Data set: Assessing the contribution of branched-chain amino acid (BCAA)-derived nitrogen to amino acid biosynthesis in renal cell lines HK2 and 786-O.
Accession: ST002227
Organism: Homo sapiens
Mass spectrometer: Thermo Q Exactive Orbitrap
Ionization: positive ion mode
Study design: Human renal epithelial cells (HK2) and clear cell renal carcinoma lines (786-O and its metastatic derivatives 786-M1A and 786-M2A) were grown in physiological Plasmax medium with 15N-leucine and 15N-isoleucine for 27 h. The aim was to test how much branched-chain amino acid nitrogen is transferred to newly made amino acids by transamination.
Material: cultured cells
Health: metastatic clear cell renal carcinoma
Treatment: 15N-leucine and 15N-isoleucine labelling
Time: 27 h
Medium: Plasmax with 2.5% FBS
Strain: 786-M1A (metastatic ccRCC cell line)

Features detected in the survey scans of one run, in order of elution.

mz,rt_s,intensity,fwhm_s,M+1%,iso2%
212.148,122,1.2e5,11,-,-
277.127,122,8.6e4,14,-,-
286.273,123,9.7e4,30,-,-
155.070,123,8.9e4,22,-,-
151.096,124,7.7e5,58,-,-
253.154,124,7.4e5,43,-,-
122.090,124,1.1e5,15,-,-
132.101,124,1.1e5,16,-,-
202.085,124,1.1e5,10,-,-
151.111,124,1.0e5,56,-,-
221.137,124,9.2e4,54,-,-
283.281,125,9.9e4,18,-,-
187.100,125,9.3e4,18,-,-
294.153,125,8.9e4,15,-,-
185.105,125,8.9e4,6,-,-
187.998,125,8.7e4,23,-,-
115.094,127,2.8e5,34,-,-
208.132,127,1.8e5,33,-,-
104.107,127,8.3e4,39,-,-
130.086,128,4.3e5,63,-,-
181.106,128,1.2e5,9,-,-
335.024,128,9.8e4,20,-,-
298.095,129,5.2e5,11,-,-
327.380,129,2.7e5,23,-,-
269.052,129,1.5e5,18,-,-
439.380,129,9.5e4,35,-,-
342.371,129,9.5e4,15,-,-
186.131,129,8.6e4,19,-,-
215.163,129,8.5e4,34,-,-
299.092,131,1.5e5,14,-,-
231.071,131,1.3e5,16,-,-
222.121,131,9.5e4,23,-,-
98.984,132,5.5e5,10,-,-
109.076,132,8.4e4,25,-,-
332.329,132,8.3e4,8,-,-
170.092,133,9.9e4,13,-,-
167.092,134,1.5e5,15,-,-
250.987,136,1.4e5,43,-,-
144.927,136,1.3e5,43,-,-
234.917,137,3.9e5,48,-,-
219.141,137,2.4e5,23,-,-
134.027,138,8.2e4,16,-,-
235.168,138,8.2e4,19,-,-
318.899,139,9.2e4,33,-,-
168.945,142,2.0e5,44,-,-
274.909,143,2.1e5,43,-,-
98.984,146,5.5e5,8,-,-
310.234,147,3.2e5,88,21,-
405.198,148,2.5e5,85,-,-
98.984,150,4.8e5,5,-,-
600.465,150,8.8e4,23,-,-
425.364,150,8.1e4,26,-,-
276.195,151,5.8e5,43,19,-
237.910,151,3.4e5,19,-,-
198.185,152,2.2e5,249,-,-
272.257,152,1.7e5,43,-,-
483.406,152,1.0e5,37,-,-
584.470,152,8.8e4,28,-,-
332.184,153,4.3e5,256,-,-
177.077,153,2.3e5,11,-,-
496.419,153,1.9e5,87,-,-
388.226,153,1.5e5,29,-,-
264.158,153,1.3e5,49,-,-
159.047,153,1.0e5,8,-,-
139.086,153,9.2e4,38,-,-
95.060,153,8.8e4,46,-,-
98.984,155,4.7e5,9,-,-
151.032,155,2.6e5,13,-,-
335.156,155,2.6e5,64,-,-
434.337,155,1.8e5,9,-,-
260.221,155,1.7e5,91,-,-
364.340,155,1.7e5,31,-,-
251.174,155,1.4e5,40,-,-
244.190,155,1.2e5,10,-,-
270.180,155,1.1e5,20,-,-
383.216,155,1.0e5,47,-,-
117.102,155,9.9e4,9,-,-
526.291,155,9.8e4,6,-,-
192.887,155,9.3e4,9,-,-
212.164,155,8.7e4,9,-,-
200.200,155,8.6e4,38,-,-
496.338,156,5.1e5,6,37,-
302.304,156,4.7e5,8,-,-
313.174,156,4.1e5,21,-,-
262.143,156,4.1e5,9,-,-
166.097,156,3.8e5,13,-,-
522.353,156,2.7e5,9,-,-
240.170,156,2.5e5,14,-,-
502.291,156,2.0e5,8,-,-
512.414,156,1.8e5,146,-,-
466.327,156,1.7e5,9,-,-
338.265,156,1.4e5,49,-,-
283.164,156,1.2e5,28,-,-
480.342,156,1.1e5,10,-,-
395.354,156,1.0e5,37,-,-
306.180,157,9.2e5,6,-,-
343.294,157,7.7e5,6,24,-
225.133,157,6.8e5,5,-,-
318.299,157,6.0e5,6,-,-
328.159,157,5.6e5,5,-,-
316.283,157,5.5e5,9,20,-
402.232,157,5.3e5,6,-,-
267.144,157,5.1e5,5,-,-
202.179,157,4.9e5,6,-,-
282.278,157,4.6e5,8,31,-
256.165,157,4.0e5,14,-,-
260.127,157,3.5e5,6,-,-
252.158,157,3.3e5,7,-,-
372.185,157,3.2e5,5,-,-
127.086,157,3.0e5,7,-,-
214.252,157,3.0e5,4,-,-
96.044,157,2.3e5,6,-,-
226.179,157,2.3e5,9,-,-
190.053,157,2.2e5,5,-,-
399.211,157,2.2e5,5,-,-
155.117,157,2.0e5,8,-,-
193.133,157,2.0e5,15,-,-
446.258,157,1.9e5,8,-,-
180.101,157,1.8e5,13,-,-
453.342,157,1.7e5,8,-,-
524.369,157,1.7e5,8,-,-
416.336,157,1.6e5,5,-,-
556.439,157,1.6e5,47,-,-
183.101,157,1.4e5,14,-,-
231.123,157,1.3e5,10,-,-
212.127,157,1.3e5,9,-,-
268.262,157,1.2e5,6,-,-
438.296,157,1.2e5,6,-,-
208.117,157,1.1e5,5,-,-
268.153,157,9.4e4,35,-,-
358.206,158,1.1e6,5,-,-
299.092,158,8.9e5,6,-,-
231.083,158,8.7e5,6,-,-
275.109,158,8.3e5,4,-,-
302.146,158,7.9e5,5,-,-
145.031,158,7.8e5,5,-,-
247.166,158,7.4e5,6,-,-
215.138,158,7.2e5,5,-,-
192.068,158,5.7e5,5,-,-
170.117,158,5.7e5,6,-,-
228.122,158,5.6e5,5,-,-
176.037,158,5.5e5,5,-,-
280.164,158,5.5e5,6,-,-
242.117,158,5.5e5,5,-,-
284.133,158,5.5e5,5,-,-
244.262,158,5.5e5,6,-,-
260.184,158,5.5e5,6,-,-
297.153,158,5.0e5,5,-,-
125.070,158,4.8e5,13,-,-
273.093,158,4.7e5,5,-,-
334.294,158,4.5e5,5,-,-
122.096,158,4.5e5,7,-,-
122.090,158,4.2e5,7,-,-
297.079,158,4.2e5,4,-,-
462.341,158,3.9e5,5,-,-
181.106,158,3.7e5,5,-,-
116.052,158,3.5e5,5,-,-
170.092,158,3.2e5,6,-,-
144.065,158,3.0e5,6,-,-
277.094,158,3.0e5,5,-,-
226.122,158,2.9e5,5,-,-
340.356,158,2.8e5,6,-,-
198.112,158,2.6e5,9,-,-
165.113,158,2.6e5,11,-,-
398.200,158,2.5e5,5,-,-
257.098,158,2.2e5,5,-,-
100.080,158,2.2e5,5,-,-
237.123,158,2.0e5,7,-,-
116.070,158,1.9e5,14,-,-
225.123,158,1.9e5,9,-,-
258.169,158,1.8e5,5,-,-
233.101,158,1.8e5,5,-,-
416.211,158,1.7e5,11,-,-
138.066,158,1.6e5,40,-,-
154.086,158,1.5e5,5,-,-
188.127,158,1.5e5,9,-,-
291.100,158,1.4e5,5,-,-
97.039,158,1.3e5,97,-,-
460.237,158,1.2e5,5,-,-
152.106,158,1.2e5,7,-,-
200.127,158,1.2e5,7,-,-
293.122,158,1.1e5,5,-,-
186.111,158,1.1e5,7,-,-
658.507,158,8.8e4,30,-,-
167.092,160,1.1e6,9,-,-
213.072,160,7.5e5,11,-,-
226.128,160,6.5e5,6,-,-
196.063,160,5.2e5,6,-,-
191.091,160,4.1e5,6,-,-
139.050,160,3.9e5,6,-,-
231.071,160,3.9e5,5,-,-
188.066,160,3.3e5,5,-,-
248.104,160,3.0e5,5,-,-
121.039,160,2.8e5,6,-,-
240.107,160,2.8e5,6,-,-
163.096,160,2.7e5,6,-,-
245.062,160,2.7e5,5,-,-
147.076,160,2.3e5,5,-,-
186.093,160,2.3e5,5,-,-
304.211,160,2.3e5,13,-,-
302.195,160,2.2e5,6,-,-
241.203,160,1.7e5,4,-,-
380.254,160,1.7e5,5,-,-
156.101,160,1.6e5,15,-,-
139.091,160,1.4e5,5,-,-
298.345,160,1.3e5,9,-,-
186.221,160,1.3e5,6,-,-
217.154,160,1.3e5,5,-,-
300.164,160,1.3e5,5,-,-
89.071,160,1.2e5,97,-,-
144.138,160,1.1e5,10,-,-
527.433,160,9.0e4,45,-,-
377.325,160,9.0e4,14,-,-
86.060,161,4.8e5,48,-,-
168.065,161,3.4e5,9,-,-
250.050,161,3.3e5,41,-,-
203.138,161,2.6e5,10,-,-
250.092,161,2.3e5,6,-,-
150.054,161,1.9e5,7,-,-
214.081,161,1.9e5,7,-,-
440.147,161,1.7e5,5,-,-
253.053,161,1.2e5,5,-,-
227.102,161,1.1e5,52,-,-
134.081,162,3.7e5,14,-,-
269.052,162,2.7e5,9,-,-
335.023,162,1.5e5,6,-,-
286.309,162,1.2e5,11,-,-
187.096,162,1.1e5,10,-,-
377.140,162,9.7e4,7,-,-
85.027,162,9.0e4,11,-,-
216.066,163,5.1e5,33,-,-
172.096,163,3.2e5,91,-,-
106.086,163,2.2e5,14,-,-
334.336,163,1.7e5,13,-,-
160.096,163,1.4e5,36,-,-
95.060,163,1.3e5,8,-,-
115.123,163,1.1e5,6,-,-
344.378,163,8.5e4,13,-,-
98.984,165,6.2e5,5,-,-
332.998,165,3.2e5,277,-,-
147.983,165,1.9e5,228,-,-
252.108,165,1.6e5,8,-,-
430.387,165,1.6e5,11,-,-
261.158,165,1.2e5,32,-,-
143.081,165,1.2e5,26,-,-
275.102,165,1.0e5,14,-,-
419.238,165,8.4e4,5,-,-
435.175,165,8.3e4,9,-,-
91.052,166,9.6e4,13,-,-
116.107,166,8.3e4,9,-,-
212.084,167,1.2e5,11,-,-
88.075,168,6.4e5,39,-,-
150.112,168,4.6e5,23,-,-
90.055,168,1.9e5,5,-,-
128.070,168,1.5e5,20,-,-
220.093,168,1.5e5,6,-,-
220.155,168,1.0e5,10,-,-
220.082,170,4.5e5,10,-,-
453.186,170,3.7e5,18,-,-
310.328,170,1.4e5,22,-,-
159.062,170,1.3e5,9,-,-
91.053,170,1.1e5,13,-,-
256.174,170,8.6e4,43,-,-
184.096,171,9.2e5,18,-,-
220.103,171,3.9e5,15,21,-
232.116,171,2.1e5,18,-,-
402.356,171,1.7e5,22,-,-
220.204,171,1.6e5,18,-,-
220.159,171,1.2e5,8,-,-
243.096,171,1.1e5,15,-,-
295.309,171,8.5e4,6,-,-
242.082,171,8.5e4,6,-,-
191.048,172,8.5e5,17,-,-
304.073,172,1.9e5,19,-,-
85.027,172,1.6e5,12,-,-
212.104,172,1.1e5,38,-,-
232.172,172,1.1e5,10,-,-
259.076,172,1.0e5,14,-,-
245.117,172,1.0e5,14,-,-
315.156,172,8.9e4,10,-,-
84.044,173,1.1e6,10,-,-
309.325,173,6.6e5,23,-,-
461.209,173,4.7e5,12,21,-
246.113,173,4.0e5,15,-,-
264.081,173,3.2e5,17,-,-
323.180,173,2.1e5,13,-,-
97.991,173,1.6e5,107,-,-
105.953,173,1.5e5,40,-,-
370.044,173,1.3e5,14,-,-
98.023,173,1.2e5,5,-,-
199.180,173,1.0e5,89,-,-
124.075,173,9.8e4,10,-,-
324.090,175,8.7e5,17,11,-
134.026,175,7.7e5,18,-,-
90.055,175,3.0e5,12,-,-
233.151,175,2.9e5,12,-,-
323.094,175,2.4e5,15,-,-
346.072,175,2.2e5,18,-,-
173.080,175,2.2e5,14,-,-
236.072,175,1.8e5,39,-,-
174.112,175,1.4e5,32,-,-
237.169,175,1.3e5,8,-,-
200.200,175,1.1e5,48,-,-
146.165,175,1.0e5,19,-,-
305.123,176,6.9e5,18,14,-
98.984,176,6.3e5,14,-,-
221.115,176,5.4e5,18,-,-
258.073,176,5.2e5,18,-,-
176.091,176,1.8e5,62,-,-
207.158,176,1.2e5,48,-,-
86.096,176,1.0e5,8,-,-
84.044,177,1.1e6,5,-,-
132.065,177,2.4e5,18,-,-
142.086,177,1.3e5,31,-,-
88.050,177,1.1e5,23,-,-
220.144,177,1.0e5,10,-,-
98.022,177,9.5e4,17,-,-
139.017,179,3.9e5,202,-,-
274.164,179,3.5e5,16,-,-
220.025,179,1.5e5,13,-,-
232.121,179,1.2e5,9,-,-
333.187,179,1.1e5,25,-,-
247.143,179,9.9e4,12,-,-
348.027,179,8.6e4,41,-,-
146.081,180,1.5e5,23,-,-
87.044,180,1.2e5,30,-,-
182.055,180,8.5e4,10,-,-
283.164,181,1.5e5,12,-,-
212.084,181,1.3e5,25,-,-
145.097,181,9.4e4,25,-,-
274.909,183,1.9e5,37,-,-
196.080,183,1.6e5,45,-,-
239.148,183,1.6e5,88,-,-
230.138,183,9.9e4,26,-,-
98.984,184,6.2e5,8,-,-
182.102,184,4.2e5,18,-,-
348.325,184,3.0e5,25,33,-
267.076,184,2.3e5,17,-,-
144.927,184,1.1e5,40,-,-
103.039,184,9.1e4,13,-,-
245.094,185,9.1e5,17,12,-
187.057,185,4.0e5,17,-,-
147.065,185,9.4e4,18,-,-
227.084,185,8.8e4,13,-,-
276.179,186,6.2e5,13,-,-
198.087,186,4.4e5,18,-,-
165.075,186,4.0e5,18,-,-
139.050,186,1.3e5,21,-,-
316.187,186,9.0e4,26,-,-
234.917,188,3.4e5,51,-,-
172.132,188,1.1e5,22,-,-
269.100,189,5.8e5,12,-,-
200.091,189,1.3e5,17,-,-
350.985,189,8.2e4,36,-,-
180.044,190,1.3e5,77,-,-
212.105,190,1.0e5,20,-,-
281.294,193,5.4e5,31,-,-
112.050,193,1.2e5,18,-,-
340.880,193,9.1e4,23,-,-
144.065,194,1.2e5,23,-,-
169.033,194,1.1e5,9,-,-
212.086,194,8.7e4,25,-,-
202.921,194,8.5e4,34,-,-
98.984,195,5.4e5,9,-,-
120.065,195,9.4e4,18,-,-
114.053,197,4.2e5,22,-,-
260.148,197,2.3e5,17,-,-
168.945,197,2.0e5,43,-,-
348.988,197,9.1e4,25,-,-
345.085,198,3.5e5,17,18,-
226.068,198,1.2e5,8,-,-
282.297,198,1.1e5,27,-,-
193.094,198,9.5e4,21,-,-
152.128,198,8.3e4,81,-,-
137.058,199,3.0e5,10,-,-
96.044,199,9.1e4,13,-,-
114.077,201,3.1e5,5,-,-
138.054,201,1.2e5,12,-,-
155.046,201,8.7e4,43,-,-
126.066,202,1.2e5,12,-,-
218.104,202,1.0e5,13,-,-
85.027,202,8.5e4,6,-,-
80.049,203,1.0e5,31,-,-
141.065,205,2.8e5,21,-,-
114.059,205,2.3e5,13,-,-
540.445,205,1.2e5,98,-,-
254.993,205,1.0e5,77,-,-
289.045,205,9.2e4,8,-,-
158.029,205,8.3e4,9,-,-
152.021,206,4.2e5,15,-,-
352.196,206,3.2e5,14,-,-
228.121,206,2.9e5,10,-,-
440.065,206,1.9e5,13,-,-
306.253,206,1.3e5,40,-,-
462.145,206,1.1e5,72,-,-
219.012,206,1.0e5,10,-,-
333.175,206,9.7e4,13,-,-
177.074,207,6.5e5,17,4,-
98.984,207,5.2e5,6,-,-
218.149,207,3.0e5,14,-,-
